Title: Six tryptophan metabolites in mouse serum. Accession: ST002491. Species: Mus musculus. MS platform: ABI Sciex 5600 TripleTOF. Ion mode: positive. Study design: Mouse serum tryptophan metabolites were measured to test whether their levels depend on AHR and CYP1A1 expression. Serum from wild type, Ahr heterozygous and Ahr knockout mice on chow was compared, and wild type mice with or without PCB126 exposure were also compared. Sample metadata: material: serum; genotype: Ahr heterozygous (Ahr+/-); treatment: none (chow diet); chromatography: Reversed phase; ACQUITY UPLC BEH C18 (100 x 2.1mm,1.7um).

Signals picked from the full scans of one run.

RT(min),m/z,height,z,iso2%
12.91,586.3553,1.2e3,-,-
12.95,562.3476,3.0e3,1,-
12.95,267.1579,1.3e3,-,-
13.04,369.3508,1.4e4,1,5
13.04,295.1888,1.9e3,-,-
13.08,415.2102,1.4e5,1,4
13.08,437.1928,1.1e5,1,3
13.08,460.2681,4.0e4,1,4
13.08,432.2372,1.6e4,-,-
13.08,453.1665,3.7e3,-,-
13.08,281.1378,1.3e3,-,-
13.12,195.1012,2.6e3,-,-
13.12,588.3634,1.8e3,-,-
13.12,167.0696,1.5e3,-,-
13.17,446.2833,3.0e4,-,-
13.17,463.3073,3.1e3,-,-
13.17,934.5144,1.8e3,-,-
13.25,492.3054,3.5e3,1,17
13.30,353.2288,4.1e3,-,-
13.30,313.2363,2.1e3,-,-
13.34,257.1742,1.3e4,-,-
13.34,441.3354,3.6e3,-,-
13.34,563.3737,1.1e3,1,-
13.34,337.2348,1.1e3,-,-
13.38,380.2555,6.7e4,1,-
13.38,355.2612,1.3e3,-,-
13.38,413.2649,1.2e3,-,-
13.43,357.2782,5.1e4,1,-
13.43,786.5972,2.6e3,-,-
13.43,730.5360,2.4e3,-,-
13.43,490.2444,2.2e3,-,-
13.43,841.5446,1.2e3,-,-
13.47,468.3075,1.2e5,-,-
13.47,490.2888,1.2e4,1,-
13.47,637.3894,1.1e3,1,-
13.51,542.3215,5.7e5,1,-
13.51,564.3049,6.7e4,1,-
13.51,500.2758,2.0e4,1,-
13.51,753.4971,1.4e3,1,-
13.51,797.5198,1.2e3,-,-
13.56,518.3224,5.9e4,-,-
13.56,566.3201,6.3e3,-,-
13.56,530.3215,2.2e3,-,-
13.56,729.5864,1.8e3,-,-
13.56,568.8757,1.6e3,-,-
13.56,593.3653,1.5e3,-,-
13.56,591.3892,1.4e3,-,-
13.56,834.5975,1.2e3,-,-
13.56,709.4694,1.2e3,-,-
13.56,590.8894,1.2e3,-,-
13.56,612.9038,1.2e3,-,-
13.60,540.3043,1.0e4,-,-
13.60,810.5943,4.0e3,1,-
13.60,549.3434,2.2e3,-,-
13.60,835.6616,2.1e3,1,-
13.60,792.5522,2.0e3,-,-
13.60,546.8610,1.7e3,-,-
13.60,524.8502,1.7e3,-,-
13.60,665.4397,1.6e3,-,-
13.60,754.5692,1.1e3,-,-
13.64,512.3336,4.7e4,-,-
13.64,538.4214,2.6e3,1,-
13.64,480.8258,1.6e3,-,-
13.64,731.5375,1.3e3,-,-
13.64,636.3838,1.2e3,-,-
13.64,621.4134,1.2e3,-,-
13.69,494.3216,3.1e5,1,-
13.69,516.3045,4.5e4,1,-
13.69,497.3336,2.7e3,-,-
13.69,505.3136,1.9e3,-,-
13.69,666.4203,1.4e3,-,-
13.73,619.9101,2.0e3,-,-
13.73,458.8107,1.3e3,-,-
13.77,600.3742,2.2e3,-,-
13.77,855.5613,2.2e3,-,-
13.77,597.8961,2.1e3,-,-
13.77,793.5537,1.3e3,-,-
13.77,385.3391,1.2e3,-,-
13.81,678.4683,3.0e3,-,-
13.81,279.6460,2.9e3,-,-
13.81,580.3604,1.8e3,-,-
13.81,839.6334,1.7e3,-,-
13.81,576.3845,1.6e3,-,-
13.81,661.3083,1.1e3,-,-
13.86,568.3377,1.6e6,1,7
13.86,526.2913,1.1e5,1,7
13.86,590.3192,7.5e4,-,-
13.86,312.6339,1.0e4,-,-
13.86,592.3272,6.0e3,-,-
13.86,313.6303,3.9e3,-,-
13.86,640.4049,3.3e3,-,-
13.86,534.3363,3.3e3,-,-
13.90,545.3405,1.1e6,1,1
13.90,544.3376,8.7e5,-,-
13.90,502.2917,1.1e5,1,10
13.90,566.3193,5.5e4,1,-
13.90,572.2962,5.6e3,2,-
13.90,532.3580,2.0e3,-,-
13.90,525.2791,2.0e3,-,-
13.90,512.3244,1.6e3,-,-
13.94,520.3374,2.2e6,1,5
13.94,478.2914,2.1e4,-,-
13.94,518.6882,9.5e3,-,-
13.94,526.9567,7.8e3,-,-
13.94,820.4646,4.4e3,-,-
13.94,623.4348,3.4e3,-,-
13.94,539.8107,2.6e3,-,-
13.99,542.3198,1.0e5,1,-
13.99,548.2963,1.4e4,-,-
13.99,549.2968,1.1e4,1,-
13.99,588.3700,7.8e3,-,-
13.99,288.6328,7.5e3,2,-
13.99,539.3156,6.2e3,-,-
13.99,289.6325,4.2e3,-,-
13.99,468.3286,1.1e3,-,-
14.03,772.6145,3.8e3,-,-
14.03,626.9183,3.6e3,-,-
14.03,624.4378,3.0e3,-,-
14.03,407.3447,2.1e3,2,-
14.03,651.4056,2.0e3,-,-
14.03,490.3086,1.9e3,-,-
14.03,446.3143,1.6e3,-,-
14.03,618.9126,1.5e3,-,-
14.03,531.8556,1.4e3,-,-
14.03,743.9897,1.4e3,-,-
14.03,791.6183,1.2e3,-,-
14.07,570.3531,7.6e4,1,-
14.07,604.9096,2.3e3,-,-
14.07,583.3928,2.0e3,-,-
14.07,574.8839,1.4e3,-,-
14.07,627.4203,1.1e3,-,-
14.12,508.3378,5.0e4,-,-
14.12,454.2903,7.7e3,-,-
14.12,510.3469,2.6e3,-,-
14.12,531.3214,2.3e3,-,-
14.12,699.9614,1.7e3,2,-
14.12,702.9436,1.3e3,-,-
14.16,496.3368,7.8e5,1,6
14.16,518.3194,8.4e4,1,-
14.16,267.6457,3.5e3,-,-
14.16,552.3613,2.1e3,2,-
14.20,343.2848,1.4e4,-,-
14.20,726.5552,5.0e3,-,-
14.20,813.6193,3.4e3,-,-
14.20,480.3395,3.3e3,-,-
14.20,834.5982,3.1e3,-,-
14.20,563.8617,2.6e3,-,-
14.20,506.3575,2.5e3,-,-
14.20,832.5779,2.5e3,-,-
14.20,561.3783,2.5e3,-,-
14.20,677.4175,2.5e3,-,-
14.20,691.4475,2.3e3,-,-
14.20,400.7618,2.2e3,1,-
14.20,677.9484,2.2e3,2,-
14.20,825.5456,2.0e3,-,-
14.20,435.3006,1.9e3,-,-
14.20,644.9451,1.9e3,-,-
14.20,538.8647,1.8e3,-,-
14.20,681.4423,1.7e3,-,-
14.20,399.3399,1.7e3,-,-
14.20,722.4749,1.7e3,-,-
14.20,429.3707,1.6e3,-,-
14.20,717.5523,1.6e3,-,-
14.20,808.5750,1.6e3,-,-
14.20,675.4709,1.4e3,-,-
14.20,669.9431,1.3e3,-,-
14.20,820.5943,1.3e3,-,-
14.20,787.5996,1.2e3,-,-
14.25,303.2312,3.9e4,-,-
14.25,788.6127,3.6e4,-,-
14.25,756.5491,5.9e3,1,-
14.25,814.6288,5.6e3,-,-
14.25,395.2187,5.5e3,-,-
14.25,790.5550,3.3e3,-,-
14.25,655.9367,2.5e3,2,-
14.25,778.5329,2.5e3,-,-
14.25,658.4174,2.1e3,-,-
14.25,804.5480,1.9e3,-,-
14.25,822.5950,1.5e3,-,-
14.25,799.6662,1.5e3,-,-
14.25,792.5531,1.5e3,-,-
14.25,837.6181,1.3e3,-,-
14.25,776.5674,1.2e3,-,-
14.29,546.3521,5.0e5,1,-
14.29,568.3351,1.2e5,-,-
14.29,504.3076,7.4e3,-,-
14.29,800.6132,5.1e3,-,-
14.29,301.6413,4.7e3,-,-
14.29,553.1357,1.6e3,-,-
14.33,454.2912,4.4e4,1,-
14.33,790.6186,7.3e3,-,-
14.33,599.4353,5.6e3,-,-
14.33,824.6123,2.4e3,-,-
14.33,773.5190,1.5e3,-,-
14.33,860.6106,1.4e3,-,-
14.33,239.2372,1.4e3,-,-
14.38,496.3376,2.4e6,-,-
14.38,991.6677,1.8e6,1,-
14.38,518.3193,9.6e4,1,-
14.38,562.8316,9.7e3,-,-
